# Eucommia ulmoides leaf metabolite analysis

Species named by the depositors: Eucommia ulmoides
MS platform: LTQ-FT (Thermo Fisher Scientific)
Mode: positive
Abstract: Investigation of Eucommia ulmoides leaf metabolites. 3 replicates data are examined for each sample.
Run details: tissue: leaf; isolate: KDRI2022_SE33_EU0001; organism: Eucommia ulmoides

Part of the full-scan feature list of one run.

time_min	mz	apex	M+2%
24.70	551.212	1.3e4	-
24.73	931.200	4.4e4	-
24.73	309.597	2.3e4	-
24.73	330.110	1.6e4	-
24.75	561.186	7.0e4	-
24.75	561.173	6.8e4	-
24.75	235.177	4.3e4	-
24.75	611.161	2.9e4	-
24.75	1094.416	2.9e4	-
24.75	280.592	2.4e4	-
24.75	831.270	1.9e4	-
24.75	1094.367	1.9e4	-
24.75	359.146	1.9e4	-
24.75	379.038	1.8e4	-
24.75	915.346	1.6e4	-
24.75	359.755	1.4e4	-
24.75	539.640	1.4e4	-
24.75	359.747	1.3e4	-
24.78	341.139	6.9e4	-
24.78	915.366	6.7e4	19
24.78	556.232	6.0e4	-
24.78	539.213	3.9e4	-
24.78	558.186	3.9e4	-
24.78	701.266	2.0e4	-
24.78	341.130	1.9e4	-
24.78	827.288	1.7e4	-
24.78	1099.321	1.7e4	-
24.78	915.310	1.3e4	-
24.78	826.314	1.2e4	-
24.80	1077.419	4.8e4	31
24.80	1139.338	2.1e4	-
24.80	359.140	1.9e4	-
24.80	341.135	1.4e4	-
24.83	806.273	6.9e4	-
24.83	654.297	6.2e4	-
24.83	1117.356	4.0e4	-
24.83	1134.383	3.8e4	36
24.83	556.250	3.4e4	-
24.83	531.150	3.2e4	-
24.83	561.205	2.2e4	-
